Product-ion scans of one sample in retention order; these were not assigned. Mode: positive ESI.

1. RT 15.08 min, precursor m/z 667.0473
strong (>30%): 622.029
medium (5-30%): 540.003 550.840 623.037
weak (<5%): 206.974 477.989 524.660 530.663 542.657 634.451

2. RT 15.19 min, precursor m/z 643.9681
strong (>30%): 151.974 240.030 373.321 431.162 442.818 463.849 472.782 534.248 542.766 602.017

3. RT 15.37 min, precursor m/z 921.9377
strong (>30%): 305.147 375.746 559.882 608.744 622.020 706.232 789.819 805.892 826.671 843.690

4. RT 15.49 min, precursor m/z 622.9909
strong (>30%): 477.989 540.006 558.016
medium (5-30%): 331.955 393.972 413.976 415.974 455.988 475.994 541.012

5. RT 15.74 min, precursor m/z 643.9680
strong (>30%): 271.098 338.029 379.915 460.737 502.195 526.783 540.007 582.021 602.020 610.871

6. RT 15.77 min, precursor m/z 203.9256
strong (>30%): 167.916 185.928 186.936
medium (5-30%): 107.051 148.923 149.905 168.922 177.912 184.963 201.940

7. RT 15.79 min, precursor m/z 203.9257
strong (>30%): 166.932 167.921 168.926 185.926 201.939
medium (5-30%): 148.942 179.129 184.141 184.958 185.906

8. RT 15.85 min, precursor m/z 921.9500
strong (>30%): 158.964 445.271 622.025 644.031 684.899 758.609 761.617 768.690 810.744 866.608

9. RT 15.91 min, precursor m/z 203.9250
strong (>30%): 149.905 167.918 168.926 184.962 185.929
medium (5-30%): 150.920 166.032 166.953 185.041 201.943

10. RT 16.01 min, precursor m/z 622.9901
strong (>30%): 477.989 540.005 558.016
medium (5-30%): 331.954 393.969 413.976 415.973 455.986 475.992 541.007

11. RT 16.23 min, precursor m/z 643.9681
strong (>30%): 190.982 252.923 351.970 359.848 362.900 392.020 484.789 531.315 602.025 603.036

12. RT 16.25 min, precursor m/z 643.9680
strong (>30%): 344.000 382.307 428.806 582.015 602.031
medium (5-30%): 415.968 465.307 485.152 505.057 589.984

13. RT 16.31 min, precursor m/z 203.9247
strong (>30%): 167.920 184.956 185.926
medium (5-30%): 130.928 149.911 150.917 169.925 177.915 185.042 201.946

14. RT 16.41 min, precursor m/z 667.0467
strong (>30%): 622.028
medium (5-30%): 540.014 623.029
weak (<5%): 558.030

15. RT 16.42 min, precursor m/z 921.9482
strong (>30%): 162.045 191.957 602.015 622.035 631.646 656.945 721.689 789.987 816.632 823.639

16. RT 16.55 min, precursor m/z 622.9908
strong (>30%): 477.989 540.006
medium (5-30%): 331.953 393.970 413.977 415.972 455.986 475.995 541.008 558.017

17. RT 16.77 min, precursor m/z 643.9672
strong (>30%): 156.996 278.866 338.866 347.004 421.951 471.780 508.824 562.785 602.026 623.573

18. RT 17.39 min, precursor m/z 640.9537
strong (>30%): 263.951 424.876 473.720 505.937 602.022 619.963

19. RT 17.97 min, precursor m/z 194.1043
strong (>30%): 107.050 135.045
medium (5-30%): 136.047
weak (<5%): 105.067 108.056

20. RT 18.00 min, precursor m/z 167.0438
strong (>30%): 133.013 151.023
medium (5-30%): 134.016 149.043 152.025 153.021 156.998
weak (<5%): 107.053 115.001 136.017

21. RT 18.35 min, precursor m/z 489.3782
strong (>30%): 444.353
medium (5-30%): 116.984 134.998 147.107 241.063 387.288 426.356 427.337 445.351 446.351

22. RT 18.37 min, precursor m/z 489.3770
strong (>30%): 444.352
medium (5-30%): 335.222 375.967 445.344 446.359
weak (<5%): 207.112 295.109 432.110 455.299 472.404

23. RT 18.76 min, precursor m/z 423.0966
strong (>30%): 333.127 334.137
medium (5-30%): 162.042 177.100 195.160 244.139 279.126 305.087 310.057 319.104

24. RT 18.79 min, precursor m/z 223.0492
strong (>30%): 191.006 192.005 207.032 209.012
medium (5-30%): 125.019 131.947 145.082 174.067 206.981 208.031

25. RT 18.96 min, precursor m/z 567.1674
strong (>30%): 282.279 310.310 477.212
medium (5-30%): 189.065 267.121 281.299 283.296 299.311 478.205 522.214

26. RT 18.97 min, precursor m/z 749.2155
strong (>30%): 102.066 197.136 287.158 297.095 511.155 613.263 657.264 659.262 660.276 703.254

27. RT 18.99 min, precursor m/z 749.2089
strong (>30%): 209.115 211.092 255.117 279.123 469.161 570.103 613.264 659.254 660.285 703.272

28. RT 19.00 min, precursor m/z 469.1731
strong (>30%): 111.119 196.063 206.001 209.074 211.061 212.149 237.112 269.253 270.801 397.185

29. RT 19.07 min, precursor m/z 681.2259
strong (>30%): 115.075 195.103 291.233 313.270 545.266 589.259 591.286 592.248 592.283 635.278

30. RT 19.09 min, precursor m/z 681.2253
strong (>30%): 209.070 591.278 592.282
medium (5-30%): 133.104 287.149 317.204 381.183 589.252 677.524 678.368

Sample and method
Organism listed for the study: Colostethus panamansis
Instrument: maXis
Study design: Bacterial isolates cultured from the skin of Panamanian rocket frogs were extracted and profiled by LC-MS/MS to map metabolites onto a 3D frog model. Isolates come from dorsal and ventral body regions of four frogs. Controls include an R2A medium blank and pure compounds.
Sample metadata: medium: R2A broth; setting: dorsal skin; extract: ethyl acetate
Data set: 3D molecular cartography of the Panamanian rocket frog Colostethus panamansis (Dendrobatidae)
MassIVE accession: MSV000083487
